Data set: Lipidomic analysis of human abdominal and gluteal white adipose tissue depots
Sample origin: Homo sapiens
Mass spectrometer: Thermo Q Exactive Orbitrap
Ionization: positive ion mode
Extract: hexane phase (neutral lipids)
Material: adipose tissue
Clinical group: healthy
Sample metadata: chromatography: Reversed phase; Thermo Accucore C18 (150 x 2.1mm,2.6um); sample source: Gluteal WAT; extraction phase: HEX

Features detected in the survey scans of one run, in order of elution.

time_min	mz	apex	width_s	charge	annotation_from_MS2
0.77	283.1755	1.1e7	8	-	C12H27O7+
0.77	300.2020	1.1e7	8	-	C12H26O7 [M+NH4]+
0.77	344.2281	9.0e6	8	-	C14H30O8 [M+NH4]+
0.77	388.2545	4.6e6	8	-
0.77	432.2810	2.8e6	8	-
0.77	305.1573	2.6e6	13	-
0.77	327.2016	2.0e6	11	-	C14H30O8 [M+H]+
0.77	476.3073	1.7e6	8	-
0.81	257.1627	9.9e6	8	-
0.86	318.1526	9.4e6	8	-
0.86	267.1442	3.8e6	8	-	C11H23O7+
0.86	314.2176	3.0e6	8	-
0.86	328.1968	2.8e6	8	-	C13H30NO8+
0.86	358.2438	2.1e6	8	-
0.86	251.1758	2.0e6	8	-	C14H23N2O2+
0.86	284.1708	1.7e6	8	-
0.90	251.1857	3.9e6	11	1
0.99	684.4899	2.2e6	11	-
0.99	728.5163	1.5e6	11	-
0.99	262.2380	1.5e6	16	-
1.04	274.2743	5.2e7	8	-
1.04	508.3852	4.0e6	13	1	C26H54NO8+
1.04	552.4114	3.9e6	13	1
1.04	596.4376	3.8e6	13	1
1.04	464.3589	3.3e6	11	1
1.04	640.4637	2.9e6	13	1
1.04	406.2804	2.9e6	14	1
1.04	272.2588	2.6e6	11	1
1.04	290.2692	2.4e6	11	1	C16H36NO3+
1.04	420.3324	2.1e6	11	1
1.04	300.2900	1.5e6	11	1	C18H38NO2+
1.40	320.2071	5.2e6	8	1	C15H30NO6+
1.40	325.1624	1.7e6	13	-
1.48	294.2067	6.6e7	11	1	C17H28NO3+
1.48	322.2379	3.3e7	11	1
1.48	277.1802	7.7e6	11	1	C17H25O3+
1.48	315.1360	2.7e6	11	1
1.48	308.2223	2.5e6	11	1
1.48	299.1619	2.1e6	11	1
1.57	267.1958	3.0e6	11	1	C16H27O3+
1.84	301.1414	5.1e6	11	1
1.84	279.1595	3.1e6	11	1	C16H23O4+
1.89	399.2512	5.2e6	11	1	C18H40O7P+
2.29	546.4009	1.6e6	16	1	C29H56NO8+
2.38	502.3745	3.5e6	16	1
2.42	458.3482	4.2e6	16	1
2.51	414.3219	3.6e6	16	1
2.55	370.2956	2.0e6	16	1	C21H40NO4+
2.60	343.2036	4.5e6	11	1	C18H32O4P+
3.35	714.4693	7.0e6	11	1
3.35	719.4244	3.0e6	11	1
3.35	735.3983	2.4e6	11	1
3.35	742.5004	1.6e6	11	1
3.40	674.4633	7.6e6	11	1
3.40	679.4184	2.3e6	11	1
3.40	695.3923	1.7e6	11	1
3.53	315.2531	2.7e6	11	1	Dibutyl sebacate, C18H34O4 [M+H]+
3.53	337.2351	1.6e6	11	-
3.76	440.4104	2.0e6	16	1	C27H54NO3+
3.84	404.3012	7.6e6	8	1	C21H42NO6+
3.84	409.2564	3.6e6	8	1
3.84	432.3325	3.2e6	8	1
3.84	271.1906	1.5e6	8	-	C15H27O4+
3.89	383.2045	4.2e6	513	-
4.20	406.2805	2.0e6	342	1	C20H40NO7+
5.05	659.4821	1.7e6	75	1
5.14	468.4417	2.3e6	14	1
5.18	448.3215	2.8e6	8	1
5.27	571.4297	2.2e6	67	2
5.32	284.2950	2.6e6	13	1
5.36	549.4167	2.1e6	67	2
5.36	637.4689	1.9e6	73	2
5.41	615.4558	2.1e6	73	2
5.41	527.4036	1.9e6	65	2
5.45	950.6359	3.3e6	8	1
5.45	955.5912	1.6e6	8	1
5.50	593.4428	2.4e6	73	2
5.54	391.2847	2.8e7	29	1
5.54	413.2667	2.0e7	54	1
5.54	436.3426	1.2e7	59	1	C26H46NO4+
5.54	429.2407	3.7e6	67	1
5.68	371.3161	4.7e7	11	1	Di(2-ethylhexyl) adipate, C22H42O4 [M+H]+
5.68	416.3739	1.7e7	11	1
5.68	388.3427	7.3e6	11	1	C22H46NO4+
5.68	409.2720	3.7e6	11	1
5.68	259.1908	1.6e6	13	-
5.72	393.2979	3.3e7	11	1
5.72	505.3904	1.5e6	64	-
5.76	550.3900	1.8e6	11	1
5.90	368.4255	4.6e6	65	1
5.99	934.6413	2.7e7	11	1
5.99	955.5699	8.9e6	8	1
5.99	939.5961	8.5e6	11	1
5.99	962.6719	4.7e6	8	1
6.04	476.3296	1.6e6	59	1
6.30	419.3162	3.1e6	49	1	C26H43O4+
6.30	441.2982	2.5e6	54	1
6.48	503.3294	1.1e7	11	1
6.48	548.3874	4.2e6	11	1
6.48	520.3558	3.2e6	11	1
6.66	312.3265	1.6e6	16	1
6.80	433.3320	2.7e6	29	1
6.80	455.3140	2.0e6	32	1
6.84	488.3955	6.4e6	37	1	C27H54NO6+
6.89	493.3509	3.8e6	37	1
6.89	516.4269	2.8e6	40	1	C29H54O6 [M+NH4]+
7.06	647.4233	1.9e6	8	1
7.28	447.3476	2.4e7	40	1
7.28	492.4054	1.0e7	40	1
7.33	469.3296	2.2e7	37	1
7.33	485.3035	4.9e6	24	1
7.51	469.3650	1.9e6	11	1
7.51	429.3734	1.7e6	11	1	C29H49O2+
7.64	461.3633	2.6e6	35	1
7.77	483.3452	3.1e6	32	1
7.99	544.4580	2.8e6	24	1	C31H58O6 [M+NH4]+
8.04	516.4269	9.9e6	24	1	C29H54O6 [M+NH4]+
8.04	521.3821	6.1e6	24	1	C29H54O6 [M+Na]+
8.04	537.3561	1.8e6	24	1
8.13	429.3734	2.5e6	19	1	C29H49O2+
8.35	531.4088	1.8e6	21	1
8.35	553.3910	1.8e6	21	1
8.44	950.8035	2.4e6	11	1
8.44	955.7586	1.8e6	11	1
8.61	1194.8212	4.8e6	11	1
9.29	544.4583	9.3e6	16	1	C31H58O6 [M+NH4]+
9.29	549.4137	6.2e6	16	1	C31H58O6 [M+Na]+
9.29	572.4894	2.2e6	19	1	TG 30:0, C33H62O6 [M+NH4]+
9.29	565.3874	1.7e6	16	1
9.51	430.3806	6.4e6	11	1
9.51	452.3630	3.8e6	13	1
9.51	429.3734	2.5e6	16	-	C29H49O2+
9.78	385.3471	3.2e6	11	1
10.35	490.4264	3.2e6	16	1	alpha-TOCHOPHERYL ACETATE, C31H52O3 [M+NH4]+
10.40	369.3520	1.7e6	16	1
10.57	694.4955	7.0e6	21	1
10.57	702.4127	4.8e6	21	1
10.57	572.4887	2.4e6	16	1	TG 30:0, C33H62O6 [M+NH4]+
10.62	663.4543	4.6e8	13	1	Tris(2,4-di-tert-butylphenyl)phosphate, C42H63O4P [M+H]+
10.62	680.4802	3.1e8	13	1
10.62	685.4351	7.0e7	19	1
10.62	708.5113	5.2e7	21	1
10.62	723.5104	1.8e7	13	1
10.62	726.4618	4.9e6	19	1
10.62	764.5736	3.5e6	13	1
10.62	607.3916	1.8e6	11	1
10.62	753.4234	1.7e6	13	1
10.66	610.1846	5.5e6	13	1
10.66	663.4086	1.7e6	13	1
10.66	680.4191	1.6e6	13	1
10.71	701.4092	1.0e7	21	-
11.11	537.3957	1.8e7	13	1
11.11	532.4407	9.3e6	13	1
11.11	560.4715	3.2e6	13	1
11.11	515.4138	3.0e6	13	-
11.11	553.3698	2.4e6	13	1
11.78	684.2040	8.9e6	11	1
11.78	537.5365	8.8e6	16	1
11.78	559.5182	5.7e6	16	1
12.00	679.4318	1.1e7	13	1
12.00	724.4894	5.3e6	13	1
12.00	610.5414	5.0e6	11	1
12.00	717.3876	3.0e6	13	1
12.04	589.4812	3.9e6	13	1	C35H66O5 [M+Na]+
12.04	584.5259	3.2e6	13	1	DG 32:1, C35H66O5 [M+NH4]+
12.22	636.5571	8.0e6	11	1	DG 36:3, C39H70O5 [M+NH4]+
12.22	641.5122	4.9e6	11	1
12.31	610.5416	8.3e6	11	1
12.31	615.4968	6.2e6	11	1
12.31	383.2045	3.4e6	383	1
12.35	624.2371	8.7e6	13	1
12.98	548.5048	3.8e7	11	1
12.98	569.4338	1.2e7	16	1
12.98	576.5357	3.3e6	16	1
12.98	553.4599	3.2e6	16	1
12.98	475.4155	2.8e6	11	1
13.02	758.2226	6.2e6	13	1
13.38	565.5676	1.5e7	13	1
13.38	638.5726	1.3e7	13	1	DG 36:2, C39H72O5 [M+NH4]+
13.38	643.5278	1.1e7	13	1
13.38	587.5494	7.2e6	16	1
13.38	610.6255	1.8e6	13	1
13.38	659.5016	1.7e6	13	1	C39H72KO5+
13.46	662.5724	2.2e6	11	1	C41H76NO5+
13.46	667.5279	1.7e6	11	1
13.51	617.5123	1.5e7	11	1	C37H70NaO5+
13.51	612.5572	1.2e7	11	1	DG 34:1, C37H70O5 [M+NH4]+
13.51	633.4861	2.2e6	11	1	C37H70KO5+
13.60	698.2560	1.5e7	13	1
13.82	391.2846	5.5e6	449	-
13.82	680.5835	3.0e6	19	1	TG 38:2, C41H74O6 [M+NH4]+
13.95	792.6723	1.5e6	24	1	C48H90NO7+
14.00	654.5678	2.6e6	27	1	TG 36:1, C39H72O6 [M+NH4]+
14.00	659.5232	1.5e6	19	1
14.04	766.6564	1.7e6	27	1
14.13	832.2411	3.2e6	13	1
14.13	706.5987	1.7e6	29	1	TG 40:3, C43H76O6 [M+NH4]+
14.22	647.4596	1.7e8	11	1
14.22	680.5826	3.9e6	11	1	C41H78NO6+
14.22	685.5381	1.6e6	13	-
